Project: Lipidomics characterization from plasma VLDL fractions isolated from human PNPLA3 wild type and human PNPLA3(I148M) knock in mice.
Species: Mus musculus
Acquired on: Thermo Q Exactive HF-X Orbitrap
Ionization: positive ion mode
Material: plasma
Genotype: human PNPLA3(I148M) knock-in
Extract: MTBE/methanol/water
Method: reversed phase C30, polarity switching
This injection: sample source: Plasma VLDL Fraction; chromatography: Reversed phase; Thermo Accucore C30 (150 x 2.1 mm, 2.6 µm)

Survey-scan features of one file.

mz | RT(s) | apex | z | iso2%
266.2840 | 164 | 1.7e5 | - | -
275.2368 | 165 | 2.0e5 | - | -
455.4206 | 166 | 1.0e5 | - | -
228.2322 | 168 | 3.3e5 | - | -
284.3309 | 171 | 3.1e5 | 1 | -
427.2454 | 175 | 1.2e5 | - | -
503.4783 | 176 | 3.5e5 | 1 | -
286.3102 | 178 | 3.4e5 | 1 | -
619.4443 | 181 | 2.1e5 | 1 | -
311.2554 | 186 | 2.1e5 | - | -
242.2841 | 190 | 2.4e5 | 1 | -
496.3400 | 191 | 2.0e5 | 1 | -
312.3258 | 191 | 3.0e5 | 1 | -
485.4678 | 192 | 1.6e5 | - | -
380.9469 | 194 | 1.0e5 | - | -
286.3101 | 200 | 3.1e5 | 1 | -
469.3135 | 201 | 3.9e5 | 1 | -
720.5262 | 201 | 1.2e5 | 1 | -
268.2997 | 202 | 5.1e5 | 1 | -
551.3812 | 202 | 4.9e5 | 1 | -
652.4184 | 202 | 3.0e5 | 1 | -
371.3993 | 202 | 1.1e5 | - | -
676.5002 | 203 | 3.1e5 | 1 | -
242.2477 | 203 | 1.7e5 | - | -
297.2399 | 208 | 2.5e5 | - | -
486.3456 | 211 | 1.1e5 | - | -
425.2871 | 214 | 5.0e5 | 1 | -
270.2789 | 214 | 1.0e5 | - | -
505.3501 | 217 | 1.0e5 | - | -
439.3414 | 218 | 3.1e5 | 1 | -
637.3055 | 220 | 3.0e5 | 1 | -
461.3236 | 220 | 1.7e5 | - | -
352.2843 | 220 | 1.2e5 | - | -
417.2974 | 221 | 5.0e5 | 1 | -
395.3155 | 221 | 1.4e5 | - | -
339.2523 | 221 | 1.1e5 | - | -
440.3717 | 222 | 1.2e5 | - | -
368.3158 | 224 | 1.1e5 | - | -
638.4299 | 233 | 1.2e5 | - | -
305.1569 | 240 | 1.7e5 | - | -
201.0084 | 240 | 1.2e5 | - | -
300.2896 | 252 | 1.1e5 | - | -
407.2556 | 253 | 1.6e5 | - | -
285.2980 | 254 | 2.7e5 | - | -
299.2580 | 254 | 1.4e5 | - | -
425.2667 | 254 | 1.1e5 | - | -
447.2483 | 254 | 1.1e5 | - | -
256.2633 | 258 | 1.1e5 | - | -
368.4250 | 259 | 1.6e5 | 1 | -
554.1764 | 259 | 3.0e5 | 1 | 35
371.1012 | 261 | 1.6e5 | 1 | -
314.3416 | 268 | 2.8e5 | 1 | -
374.3627 | 276 | 1.7e5 | - | -
650.4394 | 283 | 2.7e5 | 1 | -
270.3154 | 285 | 1.9e5 | - | -
524.3707 | 295 | 1.3e5 | - | -
325.2711 | 300 | 3.1e5 | 1 | -
242.0348 | 319 | 4.3e5 | - | -
261.0658 | 319 | 3.1e5 | - | -
256.0866 | 319 | 1.9e5 | - | -
201.0083 | 319 | 1.4e5 | - | -
443.3344 | 320 | 3.3e5 | - | -
261.1306 | 320 | 3.0e5 | - | -
228.0075 | 320 | 2.3e5 | - | -
305.1570 | 320 | 2.2e5 | - | -
415.3034 | 320 | 2.0e5 | - | -
487.3610 | 320 | 1.8e5 | - | -
429.3189 | 320 | 1.7e5 | - | -
531.3871 | 320 | 1.3e5 | - | -
298.2740 | 320 | 1.3e5 | - | -
383.4441 | 336 | 4.6e5 | - | -
431.3843 | 338 | 3.2e5 | 1 | -
474.3904 | 338 | 3.2e5 | 1 | -
209.1536 | 338 | 2.9e5 | - | -
208.1695 | 338 | 1.4e5 | - | -
430.3641 | 338 | 2.7e5 | 1 | -
564.4472 | 358 | 1.1e5 | - | -
520.4211 | 363 | 1.5e5 | - | -
628.1950 | 367 | 3.5e5 | 1 | 42
339.2868 | 368 | 4.3e5 | 1 | -
317.3049 | 368 | 1.3e5 | - | -
476.3948 | 370 | 1.5e5 | - | -
225.0652 | 392 | 1.1e5 | - | -
339.1389 | 392 | 1.1e5 | - | -
406.3291 | 393 | 3.9e5 | - | -
223.0698 | 393 | 2.7e5 | - | -
220.9346 | 394 | 1.0e5 | - | -
703.5403 | 395 | 2.6e5 | - | -
368.4249 | 395 | 1.2e5 | - | -
398.3626 | 395 | 1.1e5 | - | -
298.3103 | 396 | 1.2e5 | - | -
557.4455 | 398 | 2.3e5 | - | -
717.6126 | 400 | 1.7e5 | - | -
210.1795 | 400 | 1.2e5 | - | -
747.5661 | 401 | 1.8e5 | - | -
255.1449 | 401 | 1.1e5 | - | -
678.4708 | 403 | 1.9e5 | - | -
319.2841 | 404 | 1.8e5 | - | -
211.1691 | 404 | 1.0e5 | - | -
834.6154 | 406 | 1.6e5 | 1 | -
